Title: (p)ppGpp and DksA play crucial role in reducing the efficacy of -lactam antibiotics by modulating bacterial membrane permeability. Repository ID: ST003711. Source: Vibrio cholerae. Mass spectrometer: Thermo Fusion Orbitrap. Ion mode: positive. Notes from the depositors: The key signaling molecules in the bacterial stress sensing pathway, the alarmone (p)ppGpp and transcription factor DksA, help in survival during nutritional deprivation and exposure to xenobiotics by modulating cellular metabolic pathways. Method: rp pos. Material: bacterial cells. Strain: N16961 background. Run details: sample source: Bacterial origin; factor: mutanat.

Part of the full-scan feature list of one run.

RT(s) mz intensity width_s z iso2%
469 335.8807 4.9e3 39 - -
471 473.2969 1.8e4 11 - -
471 177.1122 1.7e4 11 - -
471 148.9757 1.4e4 11 - -
471 760.3982 7.9e3 12 - -
471 724.3910 5.2e3 14 - -
471 223.0967 3.5e3 35 - -
472 218.0280 1.0e4 35 - -
472 606.6727 4.9e3 20 - -
472 225.1851 4.8e3 23 - -
474 197.0178 4.0e4 20 - -
474 195.0628 1.1e4 7 - -
474 764.9086 1.0e4 7 - -
474 122.0094 8.0e3 20 - -
474 169.0472 3.9e3 25 - -
476 674.8594 2.9e4 7 2 -
476 193.0835 1.4e4 9 - -
476 153.0911 1.3e4 149 - -
476 205.0471 9.5e3 7 - -
476 543.5620 6.9e3 11 - -
476 116.0166 4.7e3 23 - -
478 633.1793 3.2e4 7 - -
478 659.7251 3.1e4 11 2 -
478 538.6483 2.9e4 5 - -
478 207.0992 2.0e4 7 - -
478 167.1067 1.9e4 35 - -
478 185.1173 1.0e4 35 - -
478 225.1123 9.9e3 16 - -
478 431.2502 8.9e3 7 - -
478 471.2814 8.3e3 11 - -
478 606.3383 7.0e3 21 - -
478 144.9809 6.9e3 101 - -
478 149.9974 6.1e3 25 - -
479 657.8671 3.0e4 7 2 -
479 655.6730 2.4e4 7 - -
479 544.2995 2.3e4 7 - -
479 439.2916 2.0e4 7 - -
479 148.9758 1.6e4 59 - -
479 120.9809 1.4e4 225 - -
479 205.0858 1.1e4 11 - -
479 293.0996 6.6e3 7 - -
479 179.1059 6.5e3 23 - -
481 394.1975 1.6e4 23 - -
481 329.1572 1.1e4 14 - -
481 299.1264 6.3e3 48 - -
481 277.1049 5.5e3 11 - -
481 227.1642 4.8e3 14 - -
483 694.3753 2.9e4 7 - -
483 141.0911 1.9e4 46 - -
483 409.1747 9.7e3 9 - -
483 151.0966 6.3e3 25 - -
483 203.1795 4.3e3 18 - -
485 288.2534 1.5e4 20 - -
485 394.3470 6.5e3 37 - -
485 469.0992 5.7e3 59 - -
485 252.1887 4.4e3 16 - -
486 358.2701 2.4e4 9 - -
486 135.0805 1.6e4 16 - -
486 99.0442 5.3e3 18 - -
488 149.0962 2.6e4 9 - -
488 181.0836 9.2e3 62 - -
488 120.0198 8.5e3 158 - -
488 227.1279 6.5e3 9 - -
488 225.1962 6.2e3 51 - -
488 153.0543 6.1e3 7 - -
488 443.3230 6.0e3 9 - -
488 177.9927 4.4e3 14 - -
488 119.0856 4.1e3 12 - -
490 693.3675 2.5e4 5 - -
490 244.2272 1.0e4 25 - -
490 216.1288 4.9e3 35 - -
490 129.0541 4.1e3 28 - -
490 293.2881 3.9e3 12 - -
492 241.2038 2.8e4 9 - -
492 164.1046 1.6e4 14 - -
492 588.3029 1.5e4 9 - -
492 788.7133 1.4e4 7 3 -
492 199.1315 1.0e4 12 - -
492 137.0962 8.3e3 131 - -
492 104.0788 6.8e3 48 - -
492 84.0445 5.4e3 21 - -
492 221.1170 4.7e3 18 - -
492 134.0380 4.7e3 21 - -
492 165.9867 3.5e3 12 - -
494 251.1853 3.4e4 261 - -
494 273.1672 2.4e4 12 - -
494 241.2162 1.8e4 542 - -
494 253.2162 6.1e3 35 - -
494 167.0131 6.1e3 16 - -
494 167.0227 4.8e3 18 - -
495 89.0598 3.5e4 11 - -
495 247.0854 2.3e4 11 - -
495 180.1595 2.1e4 7 - -
495 229.0505 2.0e4 11 - -
495 194.1175 2.0e4 69 - -
495 538.3603 1.3e4 9 - -
495 859.4191 8.1e3 7 - -
495 207.0686 7.8e3 7 - -
495 199.1328 7.4e3 32 - -
495 183.0652 6.5e3 7 - -
495 318.1445 5.7e3 27 - -
495 145.1224 5.4e3 11 - -
497 191.1043 3.2e4 12 - -
497 593.3660 2.0e4 7 - -
497 750.6989 1.7e4 7 3 -
497 589.3105 1.0e4 9 - -
497 205.0472 8.6e3 9 - -
497 189.0887 6.9e3 9 - -
497 127.9794 5.6e3 39 - -
497 295.2245 4.9e3 34 - -
497 225.1101 4.1e3 25 - -
497 238.0790 4.0e3 32 - -
499 123.1169 3.5e4 16 - -
499 125.0962 3.3e4 254 - -
499 151.1118 3.1e4 34 - -
499 290.2690 2.1e4 16 - -
499 129.0303 2.0e4 135 - -
499 167.1067 1.6e4 41 - -
499 133.1013 1.1e4 30 - -
499 475.2916 9.9e3 12 - -
499 217.1071 9.5e3 67 - -
499 133.9588 7.6e3 78 - -
499 201.1122 7.3e3 43 - -
499 70.9806 6.7e3 225 - -
499 138.0550 5.6e3 23 - -
499 131.1180 5.5e3 23 - -
499 185.0807 5.3e3 18 - -
499 195.1016 4.2e3 20 - -
501 217.1435 4.2e4 7 - -
501 455.3230 2.5e4 7 - -
501 203.1277 2.4e4 12 - -
501 189.1121 2.4e4 7 - -
501 169.1223 2.3e4 48 - -
501 707.3740 2.1e4 5 - -
501 107.0856 1.4e4 46 - -
501 125.9863 1.2e4 151 - -
501 269.2113 1.1e4 37 - -
501 233.0769 1.0e4 18 - -
501 305.2687 9.9e3 80 - -
501 868.2358 9.9e3 25 - -
501 285.2425 8.7e3 114 - -
501 335.1102 6.8e3 20 - -
501 143.9969 5.4e3 23 - -
501 225.1850 4.9e3 18 - -
502 629.3869 2.1e4 11 - -
502 140.9525 1.2e4 106 - -
502 171.1015 1.2e4 34 - -
502 205.0858 1.0e4 27 - -
502 750.1886 9.1e3 7 - -
502 655.3511 8.9e3 11 - -
502 611.3561 8.7e3 7 - -
502 159.9692 8.4e3 82 - -
502 247.2268 7.6e3 286 - -
502 86.0602 5.0e3 20 - -
502 327.2507 4.7e3 12 - -
502 161.0122 4.2e3 18 - -
504 227.1253 3.5e4 7 - -
504 115.0948 3.2e4 302 - -
504 195.0992 2.4e4 12 - -
504 136.0216 2.3e4 28 - -
504 868.4364 1.2e4 21 - -
504 166.0355 1.1e4 32 - -
504 163.0606 7.6e3 39 - -
504 181.1223 7.6e3 119 - -
504 100.0758 6.1e3 28 - -
504 178.9460 4.6e3 37 - -
504 345.1947 3.9e3 20 - -
506 140.0319 1.2e4 114 - -
506 868.6369 1.1e4 28 - -
506 173.1173 9.9e3 59 - -
506 181.0711 8.3e3 27 - -
506 169.0860 8.2e3 76 - -
506 275.0890 5.8e3 14 - -
506 161.9696 5.5e3 37 - -
506 172.1332 5.4e3 9 - -
506 289.1047 4.9e3 11 - -
508 211.1329 1.9e4 28 - -
508 130.9630 1.5e4 135 - -
508 229.1412 1.2e4 9 - -
508 868.8376 1.0e4 14 - -
508 207.1591 9.3e3 43 - -
508 277.1047 6.1e3 30 - -
508 221.1156 4.6e3 16 - -
510 163.0754 4.3e4 7 - -
510 162.9914 3.4e4 94 - -
510 191.9721 1.0e4 94 - -
510 868.0361 7.9e3 9 - -
510 306.3004 7.5e3 53 - -
510 479.1434 7.3e3 122 - -
510 88.9686 6.7e3 35 - -
510 116.0529 6.3e3 28 - -
511 180.0512 3.0e4 28 - -
511 159.9823 9.9e3 96 - -
511 455.1313 9.8e3 9 - -
511 151.0052 5.0e3 35 - -
511 209.0784 4.8e3 11 - -
511 207.1362 4.5e3 20 - -
511 225.1471 3.9e3 18 - -
511 177.9927 3.4e3 14 - -
513 996.8346 3.6e4 5 - -
